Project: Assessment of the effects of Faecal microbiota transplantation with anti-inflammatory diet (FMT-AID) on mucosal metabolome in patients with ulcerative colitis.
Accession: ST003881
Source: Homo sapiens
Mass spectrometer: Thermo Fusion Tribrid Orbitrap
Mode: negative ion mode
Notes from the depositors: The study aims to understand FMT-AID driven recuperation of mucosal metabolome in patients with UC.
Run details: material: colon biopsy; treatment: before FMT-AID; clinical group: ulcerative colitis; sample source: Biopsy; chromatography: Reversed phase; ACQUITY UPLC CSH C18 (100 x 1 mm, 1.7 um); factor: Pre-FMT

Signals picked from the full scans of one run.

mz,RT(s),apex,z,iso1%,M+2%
220.8143,111,1.2e5,-,-,-
218.8172,111,1.0e5,-,-,-
102.9567,111,1.0e5,-,-,-
225.8459,111,7.9e4,-,-,-
220.8555,111,6.5e4,-,-,-
185.8751,111,4.0e4,-,-,-
250.9488,111,3.3e4,-,-,-
136.0282,111,3.3e4,-,-,-
192.9900,111,3.0e4,-,-,-
181.0367,111,2.7e4,-,-,-
264.9812,111,2.2e4,-,-,-
252.9458,111,2.2e4,-,-,-
92.0253,111,2.2e4,-,-,-
267.8482,111,2.0e4,-,-,-
135.0342,111,2.0e4,-,-,-
260.9775,111,1.5e4,-,-,-
231.8809,111,1.5e4,-,-,-
135.0140,111,1.4e4,-,-,-
135.0350,111,1.3e4,-,-,-
184.8788,111,1.2e4,-,-,-
206.0493,111,9.4e3,-,-,-
259.8164,113,1.1e5,-,-,-
292.8711,113,7.1e4,-,-,-
264.0740,113,5.3e4,-,-,-
252.9003,113,3.8e4,-,-,-
219.8455,113,3.4e4,-,-,-
222.8115,113,3.3e4,-,-,-
247.9646,113,3.3e4,-,-,-
254.8974,113,2.4e4,-,-,-
128.0378,113,2.4e4,-,-,-
221.8426,113,2.1e4,-,-,-
258.8191,113,2.0e4,-,-,-
254.9523,113,2.0e4,-,-,-
253.8269,113,2.0e4,-,-,-
256.8220,113,2.0e4,-,-,-
238.0254,113,1.9e4,-,-,-
277.8610,113,1.8e4,-,-,-
279.8580,113,1.8e4,-,-,-
262.9291,113,1.4e4,-,-,-
164.0119,114,8.9e4,-,-,-
290.9290,114,5.8e4,-,-,-
292.9261,114,5.6e4,-,-,-
128.0191,114,3.4e4,-,-,-
90.9938,114,3.3e4,-,-,-
166.0090,114,3.2e4,-,-,-
348.0183,114,2.4e4,-,-,-
228.8460,114,2.2e4,-,-,-
294.9231,114,1.7e4,-,-,-
230.8431,114,1.5e4,-,-,-
348.8882,114,1.4e4,-,-,-
249.9616,114,1.3e4,-,-,-
263.8525,114,1.3e4,-,-,-
233.8778,114,1.2e4,-,-,-
315.9521,114,1.0e4,-,-,-
342.9054,114,9.0e3,-,-,-
218.0202,114,7.9e3,-,-,-
266.9783,114,6.7e3,-,-,-
145.0141,116,9.2e4,-,-,-
226.0123,116,7.3e4,-,-,-
136.8916,116,5.8e4,-,-,-
257.0781,116,4.1e4,-,-,-
358.0471,116,2.6e4,-,-,-
247.9848,116,2.5e4,-,-,-
325.9808,116,1.9e4,-,-,-
129.0323,116,1.7e4,-,-,-
360.0991,116,1.4e4,-,-,-
229.8744,116,1.3e4,-,-,-
140.9938,116,1.2e4,-,-,-
253.9815,116,1.1e4,-,-,-
74.0246,116,1.1e4,-,-,-
170.8332,116,9.4e3,-,-,-
202.0722,116,7.1e3,-,-,-
372.1050,118,8.4e4,-,-,-
257.9934,118,6.9e4,-,-,-
214.9882,118,6.0e4,-,-,-
227.9606,118,3.8e4,-,-,-
280.0689,118,3.4e4,-,-,-
203.0187,118,3.2e4,-,-,-
128.0510,118,2.9e4,-,-,-
247.9943,118,2.8e4,-,-,-
213.0129,118,2.7e4,-,-,-
288.1204,118,2.4e4,-,-,-
174.9779,118,2.3e4,-,-,-
267.9533,118,1.2e4,-,-,-
174.9641,118,1.2e4,-,-,-
375.0260,118,1.1e4,-,-,-
176.9749,118,9.8e3,-,-,-
315.0498,118,7.4e3,-,-,-
133.0505,120,5.3e4,-,-,-
91.0128,120,3.8e4,-,-,-
272.9578,120,2.3e4,-,-,-
264.0101,120,2.1e4,-,-,-
216.9853,120,1.8e4,-,-,-
271.0063,120,1.6e4,-,-,-
302.0509,120,1.3e4,-,-,-
228.0491,120,1.2e4,-,-,-
88.0120,120,1.2e4,-,-,-
89.0157,120,1.0e4,-,-,-
137.0355,120,9.5e3,-,-,-
132.0301,120,7.9e3,-,-,-
